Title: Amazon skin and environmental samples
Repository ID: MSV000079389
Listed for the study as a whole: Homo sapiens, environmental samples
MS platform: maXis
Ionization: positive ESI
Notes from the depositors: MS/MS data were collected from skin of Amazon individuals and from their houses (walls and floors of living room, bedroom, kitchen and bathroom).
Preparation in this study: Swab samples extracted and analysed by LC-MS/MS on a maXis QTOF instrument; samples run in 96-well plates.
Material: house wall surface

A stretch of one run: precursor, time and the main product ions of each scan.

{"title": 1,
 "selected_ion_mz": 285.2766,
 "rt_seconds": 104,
 "peaks": [[85.1016,49],[89.0605,41],[103.0759,48],[107.0900,33],[114.0888,32],[118.9406,42],[127.0736,48],[130.0809,49],[143.1178,34],[147.0443,44],[153.0543,33],[153.8991,31],[154.0002,29],[155.1496,34],[172.1090,36],[183.1004,38],[183.1435,29],[185.1263,53],[192.1793,37],[199.0601,37],[201.0942,29],[202.0200,41],[207.0983,35],[222.1154,34],[230.0547,35],[233.0102,30],[235.0784,29],[237.1557,30],[241.0445,32],[263.1544,39],[266.1460,46],[267.2011,32],[268.9752,42],[277.0891,32],[283.1548,30],[285.2758,100]]}

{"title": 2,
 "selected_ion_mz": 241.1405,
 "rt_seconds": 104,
 "peaks": [[85.0209,20],[113.0168,26],[123.0360,37],[123.0805,100],[144.9568,42],[145.1004,28],[149.1008,40],[163.1091,29],[167.0658,29],[167.1069,32],[171.0413,38],[181.0830,25],[183.0655,44],[183.0924,59],[183.1145,57],[187.0736,35],[195.1313,31],[196.0961,44],[200.1922,41],[204.0909,48],[207.1412,86],[210.0153,49],[211.0624,25],[212.9585,32],[217.0367,45],[220.2143,20],[221.7541,20],[222.9725,33],[223.0468,31],[223.1269,42],[223.1700,34],[224.1290,32],[225.0733,20],[227.1061,50],[229.1118,55],[241.1424,33]]}

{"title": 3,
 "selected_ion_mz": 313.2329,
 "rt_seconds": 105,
 "peaks": [[91.0508,20],[97.0966,23],[108.0881,20],[133.0843,23],[141.0743,18],[143.1053,17],[144.9639,25],[151.0343,21],[151.0734,22],[167.0606,22],[169.0167,18],[173.0702,21],[175.0715,23],[182.0846,22],[182.1064,22],[183.0962,52],[183.1371,20],[184.0944,16],[189.1186,21],[192.1104,24],[197.0717,17],[199.0936,24],[205.0812,20],[211.1664,18],[218.0718,20],[228.1109,20],[229.0938,21],[237.0945,16],[271.0419,18],[271.2002,20],[275.1964,17],[277.1426,20],[282.9575,18],[289.0424,18],[311.1799,21],[313.2350,100]]}

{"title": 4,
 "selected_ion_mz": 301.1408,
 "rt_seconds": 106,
 "peaks": [[99.0810,83],[107.0858,59],[114.0899,77],[123.0738,73],[125.0935,67],[127.0826,67],[137.0560,65],[141.0837,53],[143.0695,45],[146.9960,54],[161.0689,85],[179.0075,57],[187.0273,44],[193.1229,73],[201.0970,49],[203.0243,60],[207.0810,57],[208.1438,61],[211.1490,53],[213.1296,43],[220.0520,51],[221.0706,57],[232.0582,100],[242.0393,43],[243.0301,50],[248.1020,78],[252.1170,74],[256.0433,55],[257.2251,46],[259.2547,56],[265.1511,44],[273.0235,59],[283.1689,98],[284.1760,75],[285.2797,46],[299.1169,53]]}

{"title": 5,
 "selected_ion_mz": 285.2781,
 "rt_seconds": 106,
 "peaks": [[81.0376,52],[89.0585,51],[97.0991,48],[99.0760,62],[109.0679,56],[119.0881,58],[125.0690,70],[131.0395,47],[139.0790,67],[149.0908,61],[153.0518,59],[155.0703,77],[175.0767,57],[183.0950,68],[187.0953,56],[193.0889,57],[197.0744,52],[198.9656,57],[201.0659,61],[201.0885,75],[203.0356,48],[205.1402,47],[207.0725,54],[209.0540,51],[218.9828,47],[225.1150,54],[225.2254,100],[235.0875,70],[245.0769,60],[249.1521,48],[252.1801,62],[264.0936,58],[266.0681,60],[267.0483,53],[274.1942,53],[283.1547,51]]}

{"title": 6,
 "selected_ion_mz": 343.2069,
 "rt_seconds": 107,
 "peaks": [[125.1180,14],[169.0115,10],[172.1742,8],[180.0811,10],[181.0562,8],[181.0874,13],[182.0849,10],[183.0977,100],[184.1055,20],[185.0965,8],[196.1016,8],[199.0694,16],[199.1171,12],[203.0498,10],[209.1115,9],[211.1010,11],[213.0571,7],[227.0191,10],[227.0401,13],[234.0735,9],[237.0118,7],[247.0884,8],[255.1057,8],[257.0336,8],[258.0706,12],[261.0461,9],[261.1313,15],[281.1778,8],[282.2689,10],[283.0076,8],[287.0757,8],[292.1880,8],[295.1691,8],[324.0956,10],[341.0621,9],[341.2721,10]]}

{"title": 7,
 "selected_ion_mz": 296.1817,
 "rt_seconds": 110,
 "peaks": [[98.9829,22],[114.0887,25],[125.0978,26],[133.0910,31],[136.0731,28],[142.9482,27],[151.0781,21],[155.1048,22],[161.1319,26],[163.1063,26],[168.0847,30],[171.1399,21],[172.0097,25],[178.1625,24],[181.0748,25],[181.1256,24],[182.8958,30],[183.0972,100],[184.1019,20],[191.0425,34],[193.0509,21],[195.1032,27],[197.0408,21],[211.1315,24],[217.0774,28],[219.1385,32],[219.1738,21],[230.1117,32],[235.0476,21],[237.0759,27],[237.0973,25],[256.1226,25],[257.2481,46],[275.2484,25],[277.2145,24],[277.2471,26]]}

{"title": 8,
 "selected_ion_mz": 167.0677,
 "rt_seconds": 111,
 "peaks": [[81.0643,32],[84.9599,100],[103.0389,32],[105.0689,31],[106.0350,46],[107.0487,33],[107.0878,35],[108.9910,39],[109.0720,27],[121.1044,39],[124.0394,38],[125.0934,39],[125.9855,69],[132.0426,43],[139.0179,40],[139.0765,41],[139.9783,31],[142.9838,41],[144.9590,29],[149.0203,31],[149.0729,69],[149.0931,44],[149.1150,33],[150.0852,12],[154.0790,43],[155.1593,36],[165.0749,45],[167.0675,69]]}

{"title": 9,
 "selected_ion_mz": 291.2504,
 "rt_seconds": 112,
 "peaks": [[89.0577,31],[107.0858,56],[114.0930,22],[121.0990,22],[122.1009,20],[123.0388,24],[123.0539,22],[125.0957,31],[133.0888,29],[136.0801,28],[139.0392,100],[140.0419,22],[143.1028,22],[151.0954,22],[152.0940,28],[161.0538,45],[165.0506,21],[172.0255,23],[176.9864,25],[179.0740,24],[183.0976,20],[185.0884,20],[189.0447,20],[199.0694,20],[206.0752,27],[207.0658,23],[208.0663,20],[238.9771,26],[245.0675,21],[248.9670,25],[250.0189,20],[253.9353,24],[269.0487,21],[272.0913,23],[273.2009,23],[275.0211,23]]}

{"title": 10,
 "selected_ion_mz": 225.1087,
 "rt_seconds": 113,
 "peaks": [[95.0764,10],[97.0992,9],[99.0405,20],[111.0808,12],[114.0924,13],[118.0448,11],[123.0806,9],[125.0603,10],[125.0959,10],[137.0887,8],[141.0556,10],[143.0745,10],[149.0934,9],[151.0540,10],[151.1175,9],[155.0705,9],[159.9784,10],[162.0496,8],[162.1306,8],[165.0944,9],[179.0742,9],[181.1367,15],[183.1021,26],[184.0865,8],[184.9696,18],[189.1269,12],[191.1116,13],[192.0417,10],[198.0303,8],[199.9064,10],[204.0910,9],[207.0670,9],[207.1363,11],[209.1513,11],[217.0983,20],[225.1075,100]]}

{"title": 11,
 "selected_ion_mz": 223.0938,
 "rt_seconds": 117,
 "peaks": [[92.0533,17],[97.9689,22],[123.1113,18],[125.0913,14],[127.0759,14],[145.0788,7],[146.1055,17],[161.0967,14],[161.9305,17],[163.1090,14],[177.0923,22],[180.9840,12],[181.0589,20],[181.0901,19],[182.1520,14],[183.0081,20],[183.0977,17],[183.7816,9],[184.9775,6],[187.0981,20],[192.0911,21],[193.0318,14],[194.0967,26],[196.1740,20],[201.0914,13],[203.0243,15],[204.1107,19],[204.9353,10],[205.0520,18],[205.0861,14],[205.1218,33],[207.0611,14],[207.1342,14],[208.0377,15],[212.0485,13],[223.0920,100]]}

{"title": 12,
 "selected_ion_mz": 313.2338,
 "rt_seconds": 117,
 "peaks": [[99.0483,22],[114.1058,29],[121.1034,34],[149.0645,21],[153.0863,17],[156.9750,20],[165.0827,25],[176.0725,17],[179.0076,18],[181.0872,45],[183.1009,46],[185.0935,25],[186.1366,20],[195.0979,18],[198.1393,20],[199.0969,22],[201.0419,20],[209.1892,28],[215.0262,24],[227.0017,18],[235.0936,20],[239.0177,21],[254.1002,22],[268.1411,20],[269.0893,23],[273.0564,18],[279.2310,25],[280.2351,19],[283.2083,25],[291.0608,27],[294.1964,19],[294.2271,21],[299.1170,17],[311.1777,18],[311.2443,17],[313.2345,100]]}

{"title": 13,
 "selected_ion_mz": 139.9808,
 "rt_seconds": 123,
 "peaks": [[81.0709,40],[93.0670,19],[95.0441,30],[97.0639,66],[97.0990,52],[98.9556,42],[99.0462,39],[107.0508,44],[111.0387,27],[112.8392,14],[113.0955,52],[114.0914,25],[115.8837,12],[116.9659,61],[118.0471,43],[118.8668,24],[121.0336,32],[122.0217,38],[123.0876,40],[127.0533,32],[130.0626,44],[139.9806,100]]}

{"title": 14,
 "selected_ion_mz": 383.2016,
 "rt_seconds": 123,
 "peaks": [[143.1027,23],[144.1105,19],[167.0939,19],[169.0837,21],[179.0633,22],[181.0522,21],[181.0836,21],[183.1011,76],[184.1077,19],[185.0774,25],[199.0272,23],[199.0663,20],[199.0953,42],[201.0940,20],[205.0318,26],[210.0698,21],[211.0275,22],[213.0366,27],[216.0417,21],[223.0947,100],[224.0968,19],[225.0462,28],[225.1054,99],[226.1122,26],[237.0269,25],[237.1034,20],[243.1136,22],[251.0912,19],[267.0839,23],[272.9675,31],[289.1338,21],[293.1400,29],[303.0943,19],[326.2248,22],[355.2088,27],[361.2330,26]]}

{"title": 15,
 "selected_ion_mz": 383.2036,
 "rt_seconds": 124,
 "peaks": [[97.0638,25],[125.0956,22],[166.8806,24],[181.0534,28],[183.1001,84],[183.1345,27],[184.1024,52],[192.0276,26],[199.0749,27],[206.9951,27],[207.0981,24],[212.0883,28],[214.0244,27],[221.0833,30],[223.0940,100],[224.0959,31],[224.1167,25],[225.0701,40],[225.1059,60],[226.0854,38],[233.1046,29],[235.0386,36],[241.1029,30],[243.0795,21],[243.8768,26],[286.9542,26],[293.1060,30],[313.2006,27],[331.2243,23],[337.0862,37],[339.1187,23],[355.1227,39],[359.1428,22],[369.0283,26],[381.1915,24],[381.3002,27]]}

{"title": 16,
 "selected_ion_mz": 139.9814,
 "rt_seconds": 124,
 "peaks": [[81.0644,4],[83.0834,25],[95.0471,24],[95.0817,22],[97.0285,23],[97.0659,57],[97.9571,20],[98.9616,24],[100.0360,23],[109.0595,31],[111.1184,19],[113.0569,18],[113.0965,68],[114.0866,20],[115.9779,20],[116.9630,21],[118.0440,32],[122.9679,16],[123.0340,29],[123.0737,25],[126.9593,23],[127.0287,24],[127.0556,21],[127.9581,29],[129.0624,4],[129.9697,5],[130.0331,9],[139.9826,100]]}

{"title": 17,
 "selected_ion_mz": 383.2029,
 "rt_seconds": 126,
 "peaks": [[143.1029,23],[144.9759,23],[181.0509,17],[183.0973,100],[197.1080,16],[199.0639,17],[205.0093,17],[208.1754,17],[211.0913,17],[212.0775,32],[213.0224,26],[220.0875,17],[221.1250,21],[222.0828,17],[223.0942,100],[224.0902,20],[224.1110,21],[225.0692,23],[225.1093,98],[225.1360,21],[226.1102,21],[229.0968,32],[232.9951,16],[241.1063,16],[247.8579,18],[251.1300,17],[281.0845,26],[293.1370,23],[299.0518,20],[303.1449,22],[306.1586,33],[335.0783,24],[337.1085,18],[346.1145,20],[349.1280,19],[354.1422,18]]}

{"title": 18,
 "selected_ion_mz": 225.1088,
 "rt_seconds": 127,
 "peaks": [[87.0810,17],[93.0720,12],[97.0992,13],[97.9671,14],[99.0424,27],[111.0473,30],[114.0953,18],[119.0904,16],[123.1225,20],[124.9292,12],[127.0737,12],[127.1118,16],[136.0409,14],[139.0708,14],[147.1240,15],[149.0959,14],[159.9684,16],[164.1086,14],[166.1549,16],[168.0670,16],[169.1242,14],[171.1195,12],[179.1009,12],[183.0575,21],[183.0973,31],[186.0961,15],[188.0867,12],[189.1303,15],[200.9732,13],[201.0436,14],[207.1011,24],[207.1509,13],[208.0982,13],[209.1516,19],[223.0992,16],[225.1069,100]]}

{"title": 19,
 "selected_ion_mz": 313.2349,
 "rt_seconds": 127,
 "peaks": [[86.0991,17],[95.0415,16],[107.0901,22],[112.0384,17],[125.0581,14],[143.0673,16],[149.0619,20],[153.0569,17],[154.0522,14],[160.0941,14],[169.0711,16],[179.0876,16],[179.1514,13],[183.0974,31],[188.0485,15],[198.1115,15],[202.1389,19],[202.9962,15],[205.0237,14],[205.1319,22],[206.0926,14],[213.1038,16],[228.0540,18],[239.1010,18],[243.0335,13],[251.0199,15],[261.0239,13],[273.1060,21],[276.2097,19],[289.6959,15],[291.0781,14],[294.2240,15],[295.1852,17],[309.1787,14],[311.1592,14],[313.2319,100]]}

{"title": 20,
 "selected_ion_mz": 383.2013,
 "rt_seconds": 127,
 "peaks": [[154.0941,18],[155.1126,29],[162.0774,25],[166.0524,29],[167.1059,27],[181.0912,26],[183.0980,72],[184.1011,21],[195.0981,24],[200.0189,28],[201.0775,23],[204.0911,23],[207.1013,28],[209.0399,24],[209.0811,25],[211.0900,25],[213.0969,23],[221.0207,23],[223.0904,100],[225.0379,25],[225.1087,80],[226.1161,23],[231.0375,32],[236.0276,20],[259.1195,26],[263.0611,29],[263.0901,48],[270.2714,23],[278.1327,22],[286.1470,18],[312.0624,22],[320.0180,22],[341.0955,23],[367.0305,21],[381.1922,26],[383.1987,20]]}

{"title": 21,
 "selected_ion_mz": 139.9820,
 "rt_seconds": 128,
 "peaks": [[80.9484,35],[95.0473,36],[95.0841,35],[97.0651,52],[97.9926,25],[98.9554,28],[109.0410,38],[113.0933,29],[114.0910,33],[116.9726,53],[123.9599,24],[127.0475,38],[136.9467,5],[136.9955,6],[139.9841,100]]}

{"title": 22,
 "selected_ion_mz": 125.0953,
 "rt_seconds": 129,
 "peaks": [[79.0490,13],[84.9586,4],[97.0697,3],[107.0841,36],[108.0384,10],[108.0922,13],[125.0950,100]]}

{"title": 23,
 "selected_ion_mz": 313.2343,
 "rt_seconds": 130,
 "peaks": [[95.0898,17],[109.0409,23],[109.0948,22],[122.1008,26],[123.0826,23],[126.0737,20],[141.0884,19],[143.1028,29],[151.0708,19],[155.1024,19],[158.0228,27],[159.1219,19],[161.1294,18],[165.0979,20],[167.0733,26],[172.0750,19],[179.0074,26],[181.0802,26],[183.1005,31],[191.0975,17],[207.1410,18],[212.0859,20],[228.1527,21],[229.0846,18],[231.1262,18],[234.1099,29],[235.1087,71],[236.1279,29],[237.0821,21],[239.0944,28],[249.2304,21],[251.1361,23],[274.1151,23],[291.0504,28],[294.2099,21],[313.2306,100]]}

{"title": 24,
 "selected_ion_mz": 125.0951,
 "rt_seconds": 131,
 "peaks": [[79.0579,24],[79.1092,3],[84.9568,10],[107.0836,17],[109.0617,11],[109.1033,13],[125.0946,100]]}

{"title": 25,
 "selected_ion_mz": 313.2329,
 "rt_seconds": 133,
 "peaks": [[99.1097,14],[111.0766,13],[127.0042,19],[127.0714,13],[139.0415,21],[147.0443,17],[151.1077,15],[153.0912,16],[155.1100,16],[167.9767,20],[181.0831,17],[182.0823,14],[183.0994,37],[188.1684,16],[191.0538,16],[193.0943,17],[195.1396,17],[196.1101,15],[199.0331,15],[199.0583,19],[199.0779,20],[201.0294,26],[206.0896,14],[222.0769,13],[235.1364,22],[245.1672,21],[248.1773,15],[253.0112,20],[253.1188,14],[267.0160,14],[268.0728,13],[271.1250,14],[295.1915,13],[297.2461,20],[311.2190,19],[313.2361,100]]}

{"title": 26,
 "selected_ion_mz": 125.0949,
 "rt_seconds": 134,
 "peaks": [[81.0680,22],[83.0853,27],[84.9586,19],[92.0247,28],[97.0580,8],[97.0994,29],[97.9866,29],[98.1047,27],[99.0285,22],[102.9683,27],[104.9874,30],[105.0628,11],[107.0841,28],[119.0620,25],[125.0936,100]]}

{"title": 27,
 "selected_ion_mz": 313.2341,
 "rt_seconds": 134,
 "peaks": [[109.0990,17],[114.0922,25],[115.0741,16],[125.0957,15],[138.0936,15],[143.0980,23],[150.0536,21],[151.1026,18],[154.0865,21],[154.1655,21],[154.9292,17],[170.0883,15],[174.0549,25],[181.0829,14],[196.0709,20],[197.0772,14],[214.1030,22],[219.0533,21],[221.0706,15],[231.0930,17],[231.1867,21],[234.0674,16],[237.1832,18],[248.9136,20],[257.1100,19],[263.0865,16],[264.0709,19],[267.0482,18],[271.0626,25],[271.1542,17],[271.2623,18],[274.0840,20],[279.2322,15],[295.1854,19],[296.1774,17],[313.2332,100]]}

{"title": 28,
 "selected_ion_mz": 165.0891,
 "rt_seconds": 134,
 "peaks": [[118.0576,30],[119.0837,51],[121.0990,36],[123.0793,90],[124.0439,52],[131.0440,64],[133.0177,35],[138.0539,45],[140.9843,45],[142.9601,48],[147.0418,55],[165.0853,100]]}

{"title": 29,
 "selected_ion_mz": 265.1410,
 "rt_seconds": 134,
 "peaks": [[97.0991,56],[98.9849,36],[99.0878,33],[111.0828,36],[113.0971,43],[127.0534,30],[137.0890,32],[139.1141,36],[159.1158,40],[169.1200,32],[171.0776,35],[179.1857,30],[181.0370,32],[184.0134,29],[185.0694,32],[185.1208,43],[187.0762,32],[203.1007,34],[217.0759,29],[221.0617,44],[221.0854,49],[223.0318,34],[223.1387,42],[231.0145,35],[231.1323,34],[243.0145,33],[246.1455,36],[246.1704,33],[247.2196,34],[249.0247,54],[249.1149,32],[249.1477,39],[258.9559,37],[261.0460,34],[263.1219,48],[265.1410,100]]}

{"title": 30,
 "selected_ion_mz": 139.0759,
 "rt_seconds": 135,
 "peaks": [[81.0733,39],[82.0231,40],[83.0852,27],[85.0301,55],[95.0510,100],[108.0777,36],[110.0668,7],[111.0430,43],[116.9631,30],[118.9644,30],[120.9765,24],[121.0290,24],[121.0771,43],[121.9669,32],[122.0196,43],[139.0734,92]]}

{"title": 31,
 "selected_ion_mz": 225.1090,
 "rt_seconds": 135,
 "peaks": [[85.0649,16],[95.0879,13],[99.0455,12],[106.0699,14],[109.0997,18],[111.0843,12],[113.0253,11],[121.0968,10],[123.1135,11],[125.0555,12],[133.1049,12],[135.1217,14],[137.0979,12],[138.0937,13],[141.9525,13],[144.0009,12],[159.9733,12],[166.1702,13],[167.0721,15],[172.0907,11],[183.0654,10],[183.1085,14],[189.1213,11],[191.0207,13],[191.0949,11],[192.0402,11],[193.0622,10],[194.0718,12],[197.0773,13],[204.1250,13],[207.0611,10],[207.1375,30],[209.0914,13],[212.0832,11],[221.0175,11],[225.1108,100]]}

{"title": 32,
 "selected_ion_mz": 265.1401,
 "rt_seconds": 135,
 "peaks": [[96.0909,24],[99.0404,21],[123.1113,23],[127.0983,24],[133.1025,20],[135.0894,29],[139.0391,20],[139.0720,21],[145.0956,20],[146.0671,22],[149.0545,20],[162.9694,22],[173.0623,27],[176.1094,21],[181.0830,41],[183.0735,20],[183.0977,20],[184.9830,22],[187.0790,21],[189.0857,29],[192.0718,22],[197.0605,23],[205.0776,20],[207.0942,21],[221.0766,20],[221.1091,20],[223.0052,19],[225.1061,21],[226.0556,24],[231.1415,21],[241.0136,20],[242.0425,26],[246.1175,21],[249.1461,22],[249.1867,20],[265.1398,100]]}

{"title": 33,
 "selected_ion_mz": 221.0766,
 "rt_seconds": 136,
 "peaks": [[97.0639,14],[112.9915,17],[141.0838,42],[147.1190,53],[158.0354,59],[161.1093,37],[165.0215,65],[166.0805,69],[174.0104,42],[176.0804,69],[178.1176,52],[181.0803,48],[183.1381,52],[191.0317,46],[195.1562,63],[197.0410,64],[199.0162,10],[199.0694,55],[205.0150,36],[207.9575,50],[213.0223,47],[221.0777,100]]}

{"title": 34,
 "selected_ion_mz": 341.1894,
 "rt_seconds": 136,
 "peaks": [[99.0839,26],[114.0909,17],[121.0575,15],[124.0883,15],[156.0771,15],[165.0885,19],[175.1451,17],[179.0874,18],[181.0826,67],[182.0834,17],[183.0999,100],[184.1006,49],[185.0370,14],[185.0911,19],[191.0679,16],[199.0638,35],[205.1374,13],[215.1050,23],[221.0825,27],[239.0700,17],[254.1065,16],[256.0879,27],[256.1134,14],[259.0872,23],[262.1265,20],[263.1350,14],[280.0355,17],[283.1381,23],[301.1412,27],[317.1151,14],[317.1930,18],[325.0986,14],[325.2014,15],[334.2345,17],[339.1410,20],[339.1980,17]]}

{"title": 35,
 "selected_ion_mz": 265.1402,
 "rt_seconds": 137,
 "peaks": [[111.0430,16],[113.0590,17],[123.0760,15],[135.0500,15],[139.0414,20],[141.0530,16],[150.0463,22],[151.0405,23],[154.0495,16],[155.0554,16],[164.0625,22],[164.9984,18],[167.1145,18],[173.0910,15],[178.0751,17],[189.1239,15],[192.0469,21],[193.0538,26],[193.0759,15],[197.0405,19],[199.1170,14],[205.0149,14],[205.1430,22],[207.0940,14],[207.1382,19],[209.1134,27],[211.0652,15],[223.0585,15],[223.0978,19],[224.0126,15],[231.1384,18],[246.9571,16],[247.2165,18],[249.0203,17],[249.1033,19],[265.1407,100]]}

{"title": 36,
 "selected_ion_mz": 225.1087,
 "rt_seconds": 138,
 "peaks": [[83.0489,8],[99.0423,8],[107.0405,7],[109.0969,9],[121.1033,9],[125.0690,8],[127.0825,10],[129.0578,10],[129.0917,9],[132.0929,8],[139.0554,9],[143.0718,11],[143.1051,8],[147.0803,9],[147.1116,10],[149.0932,14],[151.0781,9],[161.1331,10],[167.0747,8],[169.1225,10],[178.1281,12],[181.0587,9],[181.0989,13],[183.0947,9],[184.1212,8],[189.0582,11],[189.0883,9],[189.1275,8],[197.0548,9],[206.0679,8],[207.0752,8],[207.1125,9],[207.1376,17],[208.1350,7],[217.0306,9],[225.1078,100]]}

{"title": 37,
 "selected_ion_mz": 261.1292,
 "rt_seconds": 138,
 "peaks": [[89.0547,16],[90.0556,17],[99.0838,18],[105.0709,16],[111.0806,18],[113.0675,18],[117.0939,17],[118.0446,22],[125.1001,15],[144.0747,15],[150.0633,18],[153.0876,14],[155.1098,19],[159.0441,14],[164.0675,16],[174.1571,19],[181.0828,18],[184.0133,16],[197.0213,21],[198.0999,14],[199.0524,15],[201.1165,20],[205.0746,22],[210.9871,18],[219.0091,14],[219.9427,14],[220.1610,16],[225.1119,16],[225.1499,14],[239.1128,16],[242.1753,35],[243.0361,14],[244.1967,17],[245.0113,15],[251.0541,20],[261.1304,100]]}

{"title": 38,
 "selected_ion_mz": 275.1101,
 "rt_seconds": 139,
 "peaks": [[99.0423,62],[105.0709,38],[105.9675,29],[117.0582,36],[127.0063,24],[128.9991,39],[143.0694,24],[159.0842,34],[162.0063,33],[168.1079,25],[171.1295,29],[179.0340,31],[182.0982,28],[183.0679,24],[184.0669,40],[196.0653,28],[197.1329,52],[199.0693,31],[200.1000,39],[215.1223,33],[217.0996,42],[223.0287,35],[223.1534,41],[233.0646,28],[235.0995,33],[239.0513,32],[239.0913,25],[241.1434,30],[249.0672,25],[253.0204,28],[253.0552,34],[257.0712,37],[257.1322,26],[257.2539,31],[263.0348,42],[275.1109,100]]}

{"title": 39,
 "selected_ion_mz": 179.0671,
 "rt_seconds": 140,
 "peaks": [[91.0515,79],[97.9965,58],[113.0570,75],[114.0951,66],[115.0378,55],[119.0035,84],[120.0816,67],[121.0246,53],[125.0979,39],[131.9948,58],[132.0564,62],[133.0498,74],[137.0885,61],[142.0133,30],[143.0672,46],[143.1004,42],[146.0502,87],[147.0394,80],[158.9940,88],[159.9732,49],[161.0613,43],[163.0658,25],[167.0657,71],[167.0863,82],[169.0786,39],[171.0802,75],[179.0688,100]]}

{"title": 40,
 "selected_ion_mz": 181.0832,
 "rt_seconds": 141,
 "peaks": [[95.0743,3],[95.0898,7],[97.9689,4],[99.9546,6],[109.1047,6],[111.0809,6],[112.9555,4],[121.0662,5],[121.0953,5],[123.0441,6],[123.0803,4],[125.0379,3],[125.0661,4],[135.0801,4],[137.0989,4],[138.0399,5],[139.0133,6],[153.0887,3],[155.1025,4],[156.1359,4],[157.9679,4],[159.0342,4],[159.9692,9],[161.0639,4],[162.0924,4],[163.0827,5],[163.1344,3],[164.1491,3],[165.0865,4],[167.0374,3],[170.0806,4],[173.0858,6],[175.9828,5],[178.0274,4],[179.0368,6],[181.0828,100]]}
